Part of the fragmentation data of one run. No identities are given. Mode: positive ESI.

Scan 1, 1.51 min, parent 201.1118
(101.112, 410), (111.099, 2944), (129.066, 9569), (147.060, 631), (155.050, 677), (169.002, 1219), (183.118, 9999)

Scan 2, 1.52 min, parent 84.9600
(57.044, 3108), (71.076, 9999)

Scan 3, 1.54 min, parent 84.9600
(57.062, 9999), (67.053, 5869), (69.089, 1169), (73.020, 459)

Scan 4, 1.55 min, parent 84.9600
(57.088, 1717), (71.092, 9999)

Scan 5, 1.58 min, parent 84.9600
(67.059, 1316), (71.102, 9999)

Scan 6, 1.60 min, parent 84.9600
(57.024, 973), (59.141, 1034), (67.149, 1366), (71.135, 9999)

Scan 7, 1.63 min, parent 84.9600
(55.055, 403), (56.160, 794), (57.109, 926), (67.147, 1900), (71.154, 9999)

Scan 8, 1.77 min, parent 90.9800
(59.249, 1994), (71.018, 3008), (73.113, 9999), (74.390, 747)

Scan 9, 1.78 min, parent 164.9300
(98.000, 1345), (118.157, 476), (119.120, 1688), (120.084, 2417), (121.022, 7055), (132.933, 3076), (136.082, 1224), (137.150, 6332), (147.082, 9999), (148.074, 1772)

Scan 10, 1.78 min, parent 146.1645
(58.059, 508), (72.100, 9999), (75.101, 4323), (112.136, 2605)

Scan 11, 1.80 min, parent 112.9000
(56.937, 665), (70.105, 2798), (71.188, 492), (84.192, 9999), (85.285, 499), (95.059, 2427)

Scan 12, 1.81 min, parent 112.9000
(57.110, 1004), (70.008, 4592), (71.248, 843), (82.841, 4004), (84.177, 9999), (85.225, 506), (95.058, 2580)

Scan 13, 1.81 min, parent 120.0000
(74.032, 1001), (88.057, 547), (102.080, 9999)

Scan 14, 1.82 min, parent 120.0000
(63.169, 461), (74.126, 4870), (88.985, 1815), (102.022, 9999)

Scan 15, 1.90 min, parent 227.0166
(91.079, 494), (127.097, 6259), (129.079, 1318), (139.126, 5532), (143.157, 6064), (159.060, 6298), (167.089, 9999), (181.111, 520), (183.937, 3195), (209.195, 1881), (210.020, 3139)

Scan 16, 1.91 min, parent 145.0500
(70.083, 493), (85.042, 1688), (99.136, 4445), (101.984, 6127), (117.104, 549), (127.153, 9999)

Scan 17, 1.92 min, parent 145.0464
(85.101, 1623), (87.110, 1168), (99.047, 6274), (101.027, 1197), (102.118, 3115), (108.143, 942), (114.146, 6215), (117.109, 843), (127.022, 9999), (130.141, 745)

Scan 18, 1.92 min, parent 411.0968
(211.111, 3225), (223.096, 604), (283.187, 3044), (351.401, 9999), (381.184, 598), (394.148, 1471)

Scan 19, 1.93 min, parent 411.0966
(211.095, 6337), (223.113, 1131), (283.186, 5873), (351.181, 9999), (381.190, 1586), (394.160, 2846)

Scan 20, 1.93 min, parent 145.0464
(85.067, 989), (102.121, 2182), (114.071, 2553), (127.140, 9999), (128.170, 1306)

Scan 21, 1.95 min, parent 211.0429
(83.026, 9364), (151.036, 3527), (181.043, 9999), (193.021, 2534), (194.037, 737)

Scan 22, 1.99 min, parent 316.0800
(154.128, 2248), (156.162, 1836), (163.183, 778), (168.165, 795), (183.094, 1565), (195.147, 1924), (199.108, 475), (207.142, 911), (211.160, 3103), (212.133, 427), (213.162, 966), (225.180, 1573), (239.151, 9999), (240.161, 882), (253.229, 3159), (255.256, 812), (256.211, 3454), (258.146, 2903), (271.179, 3581)

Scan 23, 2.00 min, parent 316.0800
(136.171, 1714), (138.179, 3269), (154.114, 2430), (156.126, 1691), (163.189, 806), (168.137, 742), (183.086, 1584), (195.111, 1787), (199.142, 530), (207.121, 904), (211.135, 3103), (213.161, 999), (225.136, 1528), (239.156, 9999), (240.143, 884), (253.183, 2942), (255.227, 880), (258.155, 3132), (271.157, 3569)

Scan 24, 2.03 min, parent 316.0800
(136.160, 1770), (138.176, 3427), (154.127, 2196), (156.141, 1682), (163.188, 910), (168.114, 681), (181.190, 1178), (183.131, 1261), (195.114, 1958), (199.141, 463), (207.138, 851), (211.134, 3056), (212.123, 425), (213.161, 1043), (225.176, 1671), (239.135, 9999), (240.123, 879), (253.194, 3005), (255.218, 865), (258.141, 2798), (271.159, 3247)

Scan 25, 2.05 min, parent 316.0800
(136.176, 1799), (154.128, 2510), (156.161, 1758), (163.206, 890), (168.144, 779), (183.119, 1650), (195.136, 1877), (199.145, 492), (207.158, 873), (211.169, 3122), (212.145, 454), (213.152, 826), (225.201, 1805), (239.178, 9999), (240.181, 1056), (253.207, 3300), (255.240, 680), (256.230, 4084), (258.184, 3476), (271.194, 3698)

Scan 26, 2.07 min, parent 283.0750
(155.087, 719), (211.065, 9999), (223.102, 6982), (253.142, 1046)

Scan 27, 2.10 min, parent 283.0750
(155.105, 716), (211.079, 9999), (223.082, 6825), (253.107, 1125)

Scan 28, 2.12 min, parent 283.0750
(155.073, 691), (211.060, 9999), (223.025, 6650), (253.130, 1029)

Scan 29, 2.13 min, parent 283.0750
(155.055, 800), (211.049, 9999), (223.049, 6977), (253.078, 1007)

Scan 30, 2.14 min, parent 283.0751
(155.105, 656), (211.062, 9999), (223.087, 6806), (253.121, 1079)

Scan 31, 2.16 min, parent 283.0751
(155.051, 782), (211.025, 9999), (223.056, 6850), (253.085, 1202)

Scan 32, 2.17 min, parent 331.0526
(142.935, 4731), (225.057, 1227), (233.118, 680), (269.089, 2490), (271.116, 773), (273.116, 449), (287.159, 9999), (300.132, 959), (301.174, 1601), (313.160, 532)

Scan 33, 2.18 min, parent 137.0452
(89.928, 786), (91.122, 3203), (105.068, 2333), (119.106, 9999)

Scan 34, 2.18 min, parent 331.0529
(142.904, 4194), (225.123, 935), (233.037, 581), (269.192, 3178), (271.055, 582), (273.083, 400), (287.109, 9999), (300.168, 751), (301.118, 1095)

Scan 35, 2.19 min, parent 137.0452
(91.033, 1592), (94.017, 493), (110.146, 4692), (119.144, 9999), (120.079, 1288)

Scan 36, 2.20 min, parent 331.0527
(142.911, 3615), (225.100, 1258), (233.100, 980), (269.095, 2751), (271.049, 737), (287.124, 9999), (300.123, 630), (301.186, 1560)

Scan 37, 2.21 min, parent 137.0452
(81.110, 3820), (91.110, 8070), (95.120, 2064), (110.137, 9999), (113.995, 8739)

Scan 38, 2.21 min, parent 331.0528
(142.943, 3283), (225.065, 1095), (233.055, 749), (269.111, 3264), (271.243, 468), (273.059, 489), (287.125, 9999), (300.248, 909), (301.124, 779), (313.209, 705)

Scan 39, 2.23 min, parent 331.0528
(142.942, 3132), (225.038, 1412), (233.176, 676), (269.075, 2722), (271.034, 481), (273.092, 421), (287.128, 9999), (300.144, 659), (301.135, 1335), (313.311, 542)

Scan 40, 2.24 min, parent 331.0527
(142.905, 2878), (225.128, 1175), (233.065, 837), (269.081, 2408), (270.971, 498), (287.115, 9999), (287.781, 492), (300.100, 445), (301.106, 1177), (313.341, 442)

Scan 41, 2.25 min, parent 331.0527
(142.918, 2373), (225.004, 1160), (269.089, 2414), (287.115, 9999), (300.191, 669), (301.058, 1089), (313.218, 487)

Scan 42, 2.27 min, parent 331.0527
(142.913, 2590), (225.091, 680), (233.038, 515), (269.107, 2666), (271.117, 501), (287.128, 9999), (300.104, 428), (301.156, 1227)

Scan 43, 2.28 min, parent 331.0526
(142.913, 2091), (225.035, 1166), (233.073, 550), (269.109, 2917), (271.135, 623), (287.101, 9999), (287.780, 593), (300.183, 622), (301.155, 1086), (313.259, 602)

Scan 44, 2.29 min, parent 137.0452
(69.098, 1870), (81.073, 4047), (90.091, 9999), (91.039, 4028), (94.103, 8578), (107.015, 3220), (110.138, 2392), (120.154, 7143)

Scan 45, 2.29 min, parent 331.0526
(142.994, 2120), (225.137, 1476), (269.151, 3071), (271.166, 549), (287.151, 9999), (300.276, 569), (301.152, 1028), (313.278, 587)

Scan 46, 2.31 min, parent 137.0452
(82.999, 1195), (94.130, 9999), (107.092, 1918), (110.133, 6694), (120.042, 1494)

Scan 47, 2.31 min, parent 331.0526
(142.986, 2477), (225.168, 1211), (233.117, 409), (269.142, 3125), (271.132, 662), (273.084, 429), (287.161, 9999), (300.250, 446), (301.265, 579), (313.360, 431)

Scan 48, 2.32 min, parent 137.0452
(67.192, 1030), (69.213, 1222), (76.113, 1203), (79.065, 491), (81.176, 2903), (91.158, 2661), (93.284, 999), (94.135, 2861), (95.181, 5458), (109.157, 2073), (110.224, 2300), (110.863, 877), (119.223, 9999), (120.146, 1847)

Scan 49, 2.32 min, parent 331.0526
(143.001, 1719), (225.069, 965), (233.132, 485), (269.125, 2890), (271.125, 412), (287.153, 9999), (299.990, 609), (301.214, 1037), (313.347, 690)

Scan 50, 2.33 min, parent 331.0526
(142.991, 1622), (225.161, 1183), (233.088, 484), (269.135, 2597), (271.105, 534), (273.227, 418), (287.120, 9999), (300.237, 400), (301.227, 960), (313.325, 524)

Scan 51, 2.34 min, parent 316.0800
(154.175, 2273), (156.168, 1732), (163.204, 994), (168.164, 879), (183.105, 1559), (195.150, 1821), (199.155, 507), (207.177, 862), (211.180, 3186), (212.139, 407), (213.164, 992), (225.189, 1719), (239.199, 9999), (240.191, 870), (253.257, 3310), (255.224, 829), (258.216, 2447), (271.164, 3506)

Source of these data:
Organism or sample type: Homo sapiens
Instrument: LTQ Orbitrap Velos (Thermo Scientific)
Material: maternal plasma
Title: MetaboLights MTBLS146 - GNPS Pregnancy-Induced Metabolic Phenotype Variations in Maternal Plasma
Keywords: Homo sapiens
